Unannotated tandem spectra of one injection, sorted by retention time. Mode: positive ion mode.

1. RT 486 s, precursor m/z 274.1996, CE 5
{"ions": [[108.931, 100], [233.249, 86], [149.125, 46], [140.112, 40], [104.881, 35], [274.201, 33], [257.131, 25], [69.908, 18], [235.043, 18], [239.217, 18], [243.047, 18], [201.985, 17], [84.912, 15], [192.937, 15], [261.121, 15], [50.909, 14], [111.861, 13], [218.224, 12], [259.729, 12], [232.992, 12], [85.021, 10], [57.913, 10], [201.802, 10], [62.063, 9], [138.893, 9], [201.048, 9], [271.842, 9], [151.915, 9]]}

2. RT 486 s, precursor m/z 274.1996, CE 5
{"ions": [[85.022, 100], [225.128, 89], [259.866, 59], [238.037, 45], [153.981, 34], [235.042, 27], [249.205, 26], [268.291, 26], [135.920, 25], [147.001, 20], [274.201, 20]]}

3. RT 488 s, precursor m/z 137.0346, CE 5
{"ions": [[96.953, 100], [98.953, 69], [134.940, 49], [137.033, 49], [75.034, 47], [74.019, 39], [87.981, 35]]}

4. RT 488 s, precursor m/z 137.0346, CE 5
{"ions": [[137.036, 100], [96.955, 97], [98.953, 92], [54.897, 64], [118.990, 55], [94.132, 52], [129.889, 49], [98.957, 44]]}

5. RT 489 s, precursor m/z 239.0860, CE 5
{"ions": [[193.924, 100], [239.088, 95], [147.073, 80], [113.027, 60], [232.753, 56], [230.170, 32], [197.988, 32], [113.042, 28], [129.954, 27], [192.019, 25], [127.036, 24], [136.161, 19]]}

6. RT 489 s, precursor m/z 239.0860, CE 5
{"ions": [[226.807, 100], [239.090, 77], [239.084, 56], [197.020, 31], [61.938, 23], [185.888, 20], [153.019, 19], [199.041, 19], [221.927, 19]]}

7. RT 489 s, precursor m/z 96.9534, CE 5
{"ions": [[90.119, 100], [77.069, 55], [64.701, 52], [95.169, 40], [57.889, 35]]}

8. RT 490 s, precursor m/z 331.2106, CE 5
{"ions": [[331.209, 100], [232.116, 64], [265.714, 57], [243.030, 51], [255.783, 49], [294.737, 49], [259.838, 45], [262.199, 43], [70.913, 42], [305.101, 36], [328.984, 36], [254.891, 34], [258.992, 34], [164.086, 28], [232.820, 28], [235.269, 28]]}

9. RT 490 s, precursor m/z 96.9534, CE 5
{"ions": [[97.280, 100], [95.842, 92]]}

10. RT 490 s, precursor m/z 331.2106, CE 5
{"ions": [[331.211, 100], [238.881, 11], [249.826, 5], [289.134, 5]]}

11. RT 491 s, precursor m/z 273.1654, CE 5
{"ions": [[109.059, 100], [194.957, 19], [191.936, 18], [217.814, 16], [208.257, 15], [196.019, 15], [235.221, 13], [97.920, 12], [163.847, 11], [207.876, 10], [99.063, 9], [228.847, 9], [168.833, 9], [221.040, 9], [226.210, 8], [256.917, 8], [209.216, 8], [187.974, 7], [70.069, 7], [143.163, 7], [147.852, 7], [214.156, 7], [81.051, 6], [50.058, 6], [208.808, 5], [213.804, 5], [214.911, 5], [234.059, 5], [266.795, 5], [69.078, 5], [253.835, 5]]}

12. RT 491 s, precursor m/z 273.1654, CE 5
{"ions": [[273.165, 100], [213.432, 39], [214.911, 29], [57.256, 24], [76.175, 20], [53.371, 17], [205.068, 16], [122.580, 10]]}

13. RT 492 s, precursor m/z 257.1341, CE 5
{"ions": [[257.134, 100], [248.065, 57], [116.093, 42], [53.977, 17], [118.138, 13], [141.976, 13], [220.919, 13], [155.812, 11], [214.095, 10], [165.969, 9], [191.013, 9], [89.100, 8], [216.912, 8], [84.094, 7], [254.019, 7], [52.968, 7], [133.843, 7], [252.749, 6], [69.025, 6], [247.104, 6], [253.048, 6], [194.194, 6], [210.159, 5], [243.775, 5]]}

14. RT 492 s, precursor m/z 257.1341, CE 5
{"ions": [[257.133, 100], [241.073, 61], [142.951, 47], [209.067, 32], [201.877, 19], [237.090, 19], [127.971, 15]]}

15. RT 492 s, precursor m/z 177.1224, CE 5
{"ions": [[136.014, 100], [137.956, 80], [98.955, 77], [76.947, 69], [99.994, 69], [109.963, 63], [164.971, 60], [137.034, 54], [168.866, 54], [148.016, 51], [130.950, 46], [132.080, 43], [132.988, 43], [159.893, 43], [122.923, 40]]}

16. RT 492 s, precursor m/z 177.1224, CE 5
{"ions": [[138.019, 100], [165.063, 100], [137.033, 54], [166.367, 39]]}

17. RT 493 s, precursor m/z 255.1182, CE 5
{"ions": [[93.890, 100], [92.922, 62], [140.913, 49], [233.142, 49], [251.270, 45], [58.029, 41], [255.119, 32], [105.004, 31], [160.125, 30], [56.983, 30], [147.072, 29], [157.029, 28], [152.102, 25], [71.930, 22], [160.047, 17], [209.799, 17], [219.805, 17], [245.253, 17]]}

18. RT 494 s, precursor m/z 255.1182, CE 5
{"ions": [[255.121, 100], [195.908, 81], [201.087, 81], [218.081, 71], [195.072, 53]]}

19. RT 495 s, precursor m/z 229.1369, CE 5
{"ions": [[221.868, 100], [78.103, 95], [229.137, 50], [196.084, 37], [205.869, 34], [149.900, 17], [211.242, 16], [184.859, 13], [190.893, 12]]}

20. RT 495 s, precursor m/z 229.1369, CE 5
{"ions": [[173.926, 100], [229.138, 87], [132.899, 79], [190.999, 38], [199.774, 38]]}

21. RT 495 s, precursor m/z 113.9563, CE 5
{"ions": [[70.980, 100], [111.144, 19], [56.958, 18], [71.973, 17]]}

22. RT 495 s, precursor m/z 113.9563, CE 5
{"ions": [[113.958, 100], [72.931, 37]]}

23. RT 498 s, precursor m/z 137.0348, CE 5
{"ions": [[117.947, 100], [96.956, 93], [129.835, 63], [126.109, 58], [96.985, 49], [86.051, 46], [81.973, 33], [98.952, 28], [97.980, 26]]}

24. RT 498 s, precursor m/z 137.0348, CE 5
{"ions": [[137.035, 100], [96.954, 56], [121.296, 32], [116.443, 26], [109.398, 21]]}

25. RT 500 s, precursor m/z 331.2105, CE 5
{"ions": [[331.210, 100], [273.218, 58], [71.913, 22], [275.210, 18], [87.072, 16], [318.847, 16], [58.995, 14], [201.886, 14], [208.033, 13], [280.334, 12], [125.925, 12], [254.867, 12], [253.886, 11], [282.239, 11], [104.048, 11], [242.849, 11], [184.057, 10], [313.845, 10], [315.205, 10], [273.961, 8], [252.154, 8], [217.801, 7], [290.161, 7], [294.908, 7], [127.064, 7], [216.126, 6], [228.242, 6], [234.045, 6], [266.966, 6], [273.984, 6], [122.001, 6], [161.946, 6]]}

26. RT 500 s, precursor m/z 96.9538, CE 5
{"ions": [[76.550, 100]]}

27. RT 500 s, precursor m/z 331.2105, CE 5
{"ions": [[331.212, 100], [314.710, 99], [213.208, 74], [194.999, 61], [212.845, 23], [128.911, 9]]}

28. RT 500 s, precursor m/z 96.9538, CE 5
{"ions": [[56.934, 100]]}

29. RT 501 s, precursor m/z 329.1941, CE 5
{"ions": [[298.225, 100], [131.008, 62], [177.803, 62], [254.724, 52], [77.992, 49], [226.852, 46], [143.049, 45], [165.199, 43], [195.916, 43], [221.084, 42], [264.999, 33], [122.111, 32], [289.117, 32], [299.003, 32], [329.198, 32], [229.969, 29], [125.877, 28], [65.091, 25], [256.017, 20]]}

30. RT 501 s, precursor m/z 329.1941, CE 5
{"ions": [[329.195, 100], [283.078, 46], [243.279, 32], [205.262, 28], [140.082, 27], [265.717, 21], [266.216, 21], [143.024, 19], [278.117, 17]]}

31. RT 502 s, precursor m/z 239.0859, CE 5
{"ions": [[233.994, 100], [184.233, 67], [199.133, 55], [78.018, 46], [124.846, 44], [197.906, 36], [219.810, 36], [145.854, 36], [62.044, 31], [198.936, 28], [68.967, 24], [72.067, 21], [120.127, 20], [239.087, 18], [168.808, 15], [225.880, 14], [186.218, 13]]}

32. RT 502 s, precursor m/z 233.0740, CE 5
{"ions": [[220.072, 100], [177.083, 62], [87.046, 53], [186.996, 40], [132.895, 31]]}

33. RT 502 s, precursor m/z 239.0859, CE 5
{"ions": [[239.083, 100], [192.263, 56], [72.529, 46], [144.229, 39], [197.866, 37]]}

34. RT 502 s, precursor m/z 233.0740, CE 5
{"ions": [[233.074, 100], [151.050, 39], [116.058, 35], [135.111, 31], [160.114, 31], [149.901, 17], [192.934, 16]]}

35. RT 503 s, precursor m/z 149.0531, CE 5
{"ions": [[149.055, 100], [144.937, 38], [122.063, 34], [105.028, 31]]}

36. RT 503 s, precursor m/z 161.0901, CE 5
{"ions": [[161.088, 100], [103.319, 48], [57.539, 25], [104.667, 13], [133.060, 12]]}

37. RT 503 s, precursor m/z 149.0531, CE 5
{"ions": [[105.029, 100], [149.055, 65], [94.058, 45], [74.021, 33]]}

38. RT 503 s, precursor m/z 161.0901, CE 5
{"ions": [[133.060, 100], [118.034, 50], [83.068, 30], [72.928, 17]]}

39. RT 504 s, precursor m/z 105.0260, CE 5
{"ions": [[90.602, 100], [80.203, 45], [63.730, 26], [66.936, 26], [73.608, 25], [58.472, 23], [59.759, 21]]}

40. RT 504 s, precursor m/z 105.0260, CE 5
{"ions": [[51.948, 100], [77.030, 85]]}

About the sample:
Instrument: Waters SYNAPT G2-S
